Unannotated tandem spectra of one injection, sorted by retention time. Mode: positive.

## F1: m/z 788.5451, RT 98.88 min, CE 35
strong (>30%): 603.6664 604.6613

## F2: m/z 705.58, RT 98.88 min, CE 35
strong (>30%): 564.6307 686.5291 687.5421
medium (5-30%): 228.2415 312.9290 374.8161 532.7272 563.4211 601.3820 627.6462 688.5432

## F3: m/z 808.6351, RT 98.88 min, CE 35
strong (>30%): 496.4069
medium (5-30%): 419.4117

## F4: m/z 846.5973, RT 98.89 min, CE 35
strong (>30%): 346.2525 559.9616 682.4937 707.4078 711.3204 818.1288
medium (5-30%): 422.4319 567.3037 723.6113

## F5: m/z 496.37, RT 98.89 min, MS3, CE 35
strong (>30%): 183.9946 478.5157

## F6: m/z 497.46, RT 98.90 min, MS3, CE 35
strong (>30%): 184.0602 479.3783
medium (5-30%): 184.9189

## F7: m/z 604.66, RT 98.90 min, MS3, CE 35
strong (>30%): 248.2519 265.3090 530.5262
medium (5-30%): 195.0977 263.2100 264.4546 461.1790

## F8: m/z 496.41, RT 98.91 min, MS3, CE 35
strong (>30%): 419.3354
medium (5-30%): 437.2811 478.4923

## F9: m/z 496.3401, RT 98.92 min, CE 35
strong (>30%): 183.9793 478.4511

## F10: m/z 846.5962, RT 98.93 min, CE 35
strong (>30%): 375.3857 381.4692 466.2327 478.5364 553.4121 664.8859 724.5514 750.3609 781.9354 797.5407
medium (5-30%): 288.9591 568.2222 591.3422 663.1321 716.4649 829.1721

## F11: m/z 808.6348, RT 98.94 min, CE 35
strong (>30%): 496.4016
weak (<5%): 419.3878

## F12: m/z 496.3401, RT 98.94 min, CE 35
strong (>30%): 183.9723 184.9821 479.3598 480.4650
medium (5-30%): 186.0248

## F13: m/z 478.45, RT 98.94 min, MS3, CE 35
strong (>30%): 419.3650
weak (<5%): 162.8065 180.9452

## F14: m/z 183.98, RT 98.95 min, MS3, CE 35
strong (>30%): 85.9969 124.9245
medium (5-30%): 59.8979 165.9401

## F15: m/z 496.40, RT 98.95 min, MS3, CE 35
strong (>30%): 419.3896
medium (5-30%): 437.4000 478.3913

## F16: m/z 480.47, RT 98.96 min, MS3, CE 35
strong (>30%): 420.5854 421.2761
medium (5-30%): 285.3523

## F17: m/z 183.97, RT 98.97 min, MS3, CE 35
strong (>30%): 85.9599 125.0021
medium (5-30%): 59.9491 166.1052

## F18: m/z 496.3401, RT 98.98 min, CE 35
strong (>30%): 184.0014 478.3907

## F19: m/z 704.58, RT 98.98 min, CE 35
strong (>30%): 685.4991
medium (5-30%): 563.5717 568.1830 686.5477
weak (<5%): 626.5151

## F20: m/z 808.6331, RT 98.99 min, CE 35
strong (>30%): 496.4666
medium (5-30%): 419.4573

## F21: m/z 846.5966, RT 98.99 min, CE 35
strong (>30%): 496.6002 516.0876 620.3971 765.6054 800.7522 801.7717 828.3108
medium (5-30%): 344.7285

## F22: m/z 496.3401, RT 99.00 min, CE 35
strong (>30%): 184.0478 185.0916 480.5334
medium (5-30%): 186.1216
weak (<5%): 478.5300

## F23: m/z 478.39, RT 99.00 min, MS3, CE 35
strong (>30%): 419.3848
medium (5-30%): 283.2345
weak (<5%): 163.0171

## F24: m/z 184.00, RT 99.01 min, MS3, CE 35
strong (>30%): 85.9294 124.9441
medium (5-30%): 59.9471 165.9211
weak (<5%): 70.9914

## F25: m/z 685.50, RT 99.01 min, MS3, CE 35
strong (>30%): 502.6637 626.5823
medium (5-30%): 264.2155

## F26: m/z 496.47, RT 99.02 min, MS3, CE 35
strong (>30%): 419.3199
medium (5-30%): 437.4588 478.4800

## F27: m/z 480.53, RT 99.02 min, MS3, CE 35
strong (>30%): 421.2867
medium (5-30%): 283.2211 420.3100
weak (<5%): 162.9111 181.2181 284.4677 285.4921

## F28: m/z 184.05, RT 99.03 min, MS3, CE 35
strong (>30%): 85.8293 124.9512
medium (5-30%): 59.9396 166.0546

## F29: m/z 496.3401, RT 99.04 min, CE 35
strong (>30%): 183.9798 478.4148

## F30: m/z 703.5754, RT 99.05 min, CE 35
strong (>30%): 685.4650
medium (5-30%): 370.8389 561.8099 567.2149 577.7986 626.4861
weak (<5%): 364.3546 373.1582 456.9766 464.1470

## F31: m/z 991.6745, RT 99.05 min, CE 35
strong (>30%): 478.3813 496.2899
medium (5-30%): 679.2458
weak (<5%): 510.3961

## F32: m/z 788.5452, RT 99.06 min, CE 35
strong (>30%): 603.4636

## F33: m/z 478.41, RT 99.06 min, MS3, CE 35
strong (>30%): 419.2679
weak (<5%): 162.9645

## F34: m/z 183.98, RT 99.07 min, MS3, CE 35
strong (>30%): 86.0417 124.9593
medium (5-30%): 59.9420 166.0355

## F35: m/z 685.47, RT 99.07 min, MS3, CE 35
strong (>30%): 502.5996 626.3276
medium (5-30%): 429.0615 500.3947

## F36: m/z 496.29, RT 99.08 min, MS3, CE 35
strong (>30%): 184.0326 478.4530

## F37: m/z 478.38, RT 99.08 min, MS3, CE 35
strong (>30%): 419.2857
weak (<5%): 283.4208

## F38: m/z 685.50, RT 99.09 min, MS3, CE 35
strong (>30%): 502.6003 626.4641
medium (5-30%): 264.1465 303.7884 471.7549

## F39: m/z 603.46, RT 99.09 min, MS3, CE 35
strong (>30%): 247.1751 263.3665 265.2054 267.0020 319.3262 341.4688 529.5952
medium (5-30%): 189.0849 205.2067 213.2501 301.2574 321.5494 412.8840 477.6931 511.6498 527.5551 536.6236

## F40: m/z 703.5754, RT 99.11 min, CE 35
strong (>30%): 685.4780
medium (5-30%): 502.2996 562.2089
weak (<5%): 355.3912 391.7814 447.2810 603.4712

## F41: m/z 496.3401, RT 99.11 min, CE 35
strong (>30%): 184.0459 478.4356 479.4004
medium (5-30%): 185.0818

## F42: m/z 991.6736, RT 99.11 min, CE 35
strong (>30%): 478.4132 496.2697
medium (5-30%): 510.2711 679.1995
weak (<5%): 932.5194

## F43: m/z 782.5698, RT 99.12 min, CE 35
strong (>30%): 262.1598 478.4692 496.2714 526.2444 665.5234 763.8733
medium (5-30%): 245.0258 263.0584 450.7081 468.3817 522.1794 524.0345 552.8200 604.7341 610.4811 650.5536 667.3023 678.6140 714.6821 715.5871 723.6301 764.4847

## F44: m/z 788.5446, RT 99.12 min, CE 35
strong (>30%): 603.5422

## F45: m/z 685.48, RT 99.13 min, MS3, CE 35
strong (>30%): 626.5795
medium (5-30%): 503.5293 665.4990

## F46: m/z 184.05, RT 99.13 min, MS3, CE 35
strong (>30%): 85.9162 124.9617
medium (5-30%): 165.9303
weak (<5%): 59.8238

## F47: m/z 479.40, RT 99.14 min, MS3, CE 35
strong (>30%): 420.3444
medium (5-30%): 163.0278 284.2648 419.5291

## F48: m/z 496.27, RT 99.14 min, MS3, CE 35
strong (>30%): 184.0384 478.4384
medium (5-30%): 166.0291
weak (<5%): 437.2992

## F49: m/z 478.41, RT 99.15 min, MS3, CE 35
strong (>30%): 419.2252
medium (5-30%): 180.9503

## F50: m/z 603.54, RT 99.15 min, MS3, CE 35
strong (>30%): 251.3748 263.0791 265.2669 267.3139
medium (5-30%): 175.2308 185.2270 207.0538 234.9400 245.4695 247.3711 249.0159 319.5110 337.3909 493.7958

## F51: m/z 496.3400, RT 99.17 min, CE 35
strong (>30%): 184.0136 478.4555 479.5336
medium (5-30%): 184.9936

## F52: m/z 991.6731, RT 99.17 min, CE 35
strong (>30%): 478.4297 496.3545
medium (5-30%): 510.2276 679.3264

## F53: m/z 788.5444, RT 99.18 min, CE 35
strong (>30%): 603.5192

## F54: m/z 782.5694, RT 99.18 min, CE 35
strong (>30%): 251.9732 262.2529 469.1245 470.0944 493.9855 643.3193 746.3668 764.4202
medium (5-30%): 290.7825 339.3157 483.5659 592.2794 610.3914 715.4045 729.6839 763.6422

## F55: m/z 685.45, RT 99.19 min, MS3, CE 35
strong (>30%): 626.4310

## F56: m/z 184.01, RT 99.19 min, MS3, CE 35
strong (>30%): 85.9799 124.9524
medium (5-30%): 60.0468 165.9903

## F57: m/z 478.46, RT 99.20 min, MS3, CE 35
strong (>30%): 419.3017 420.1901
weak (<5%): 165.8393 181.2394 240.0529

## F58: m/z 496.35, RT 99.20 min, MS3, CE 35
strong (>30%): 184.0691 478.5095

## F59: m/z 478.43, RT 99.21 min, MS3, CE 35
strong (>30%): 419.2058
medium (5-30%): 163.1364 393.0883 445.3696
weak (<5%): 219.5061

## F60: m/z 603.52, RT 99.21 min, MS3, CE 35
strong (>30%): 185.0014 247.3074 263.0705 265.6913 273.0768 341.6229 403.2680
medium (5-30%): 175.2058 245.5046 249.4174 319.1780 321.3911 529.4363

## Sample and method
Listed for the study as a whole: food metagenome, blank sample
Instrument: LTQ-FT (Thermo Fisher Scientific)
Sample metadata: organism: food metagenome; food: Bread
Data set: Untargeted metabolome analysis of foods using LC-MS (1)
